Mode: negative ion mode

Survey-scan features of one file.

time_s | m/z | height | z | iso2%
550 | 243.849 | 2.3e1 | - | -
550 | 525.668 | 1.7e1 | - | -
550 | 638.666 | 1.2e1 | - | -
551 | 184.884 | 1.8e1 | - | -
551 | 163.880 | 1.4e1 | - | -
552 | 320.737 | 1.5e1 | - | -
553 | 222.820 | 1.6e1 | - | -
553 | 216.816 | 1.1e1 | - | -
554 | 244.848 | 3.0e1 | - | -
555 | 365.712 | 1.8e1 | - | -
555 | 250.938 | 1.6e1 | - | -
555 | 293.162 | 1.1e1 | - | -
556 | 246.845 | 2.9e1 | - | -
556 | 166.883 | 1.1e1 | - | -
556 | 173.889 | 9.1e0 | - | -
557 | 366.705 | 1.5e1 | - | -
557 | 201.884 | 1.3e1 | - | -
557 | 481.676 | 1.1e1 | - | -
557 | 542.700 | 1.0e1 | - | -
557 | 293.169 | 8.2e0 | - | -
558 | 188.879 | 2.1e1 | - | -
558 | 316.744 | 1.3e1 | - | -
558 | 497.712 | 6.3e0 | - | -
559 | 307.769 | 3.0e1 | - | -
559 | 102.959 | 2.1e1 | - | -
559 | 452.739 | 9.1e0 | - | -
560 | 342.839 | 2.4e1 | - | -
560 | 434.659 | 1.1e1 | - | -
561 | 259.816 | 1.6e1 | - | -
562 | 174.890 | 1.9e1 | - | -
562 | 410.742 | 1.1e1 | - | -
562 | 552.658 | 5.4e0 | - | -
563 | 429.786 | 2.9e1 | - | -
563 | 184.884 | 2.3e1 | - | -
563 | 142.892 | 2.3e1 | - | -
563 | 174.859 | 2.3e1 | - | -
563 | 529.686 | 1.9e1 | - | -
563 | 214.822 | 1.2e1 | - | -
563 | 624.640 | 8.1e0 | - | -
563 | 112.981 | 6.1e0 | - | -
564 | 298.785 | 2.8e1 | - | -
564 | 220.820 | 2.4e1 | - | -
564 | 236.818 | 1.0e1 | - | -
565 | 299.779 | 1.7e1 | - | -
565 | 590.578 | 1.4e1 | - | -
565 | 234.868 | 1.4e1 | - | -
566 | 242.857 | 2.0e1 | - | -
566 | 248.934 | 1.9e1 | - | -
566 | 117.925 | 1.7e1 | - | -
566 | 316.860 | 1.5e1 | - | -
567 | 450.660 | 1.3e1 | - | -
567 | 176.891 | 1.0e1 | - | -
568 | 166.885 | 1.9e1 | - | -
568 | 564.683 | 1.4e1 | - | -
568 | 182.934 | 1.3e1 | - | -
569 | 318.741 | 2.0e1 | - | -
569 | 248.927 | 1.8e1 | - | -
569 | 160.931 | 1.1e1 | - | -
569 | 224.826 | 1.1e1 | - | -
570 | 340.846 | 3.1e1 | - | -
570 | 416.758 | 1.9e1 | - | -
570 | 309.774 | 1.9e1 | - | -
571 | 308.774 | 3.0e1 | - | -
571 | 140.892 | 2.7e1 | - | -
571 | 475.794 | 1.3e1 | - | -
571 | 219.822 | 1.3e1 | - | -
571 | 618.616 | 8.1e0 | - | -
572 | 187.884 | 1.8e1 | - | -
572 | 260.809 | 1.8e1 | - | -
573 | 401.796 | 1.9e1 | - | -
573 | 630.554 | 1.4e1 | - | -
573 | 649.640 | 9.8e0 | - | -
573 | 114.933 | 8.8e0 | - | -
573 | 265.139 | 7.1e0 | - | -
574 | 176.884 | 1.2e1 | - | -
575 | 310.771 | 2.4e1 | - | -
575 | 136.885 | 1.3e1 | - | -
575 | 214.824 | 1.0e1 | - | -
576 | 527.696 | 1.2e1 | - | -
576 | 375.723 | 1.1e1 | - | -
578 | 316.853 | 1.4e1 | - | -
579 | 148.893 | 2.2e1 | - | -
579 | 320.746 | 1.9e1 | - | -
579 | 188.879 | 1.8e1 | - | -
579 | 246.930 | 1.7e1 | - | -
579 | 483.697 | 1.6e1 | - | -
579 | 526.678 | 9.1e0 | - | -
580 | 190.880 | 2.5e1 | - | -
580 | 238.862 | 2.2e1 | - | -
580 | 482.700 | 1.2e1 | - | -
580 | 510.674 | 1.0e1 | - | -
581 | 361.712 | 1.9e1 | - | -
582 | 112.984 | 9.1e0 | - | -
582 | 173.888 | 9.1e0 | - | -
583 | 301.774 | 2.7e1 | - | -
583 | 533.680 | 2.3e1 | - | -
583 | 145.892 | 2.1e1 | - | -
583 | 218.824 | 2.0e1 | - | -
583 | 647.605 | 1.3e1 | - | -
583 | 627.633 | 1.1e1 | - | -
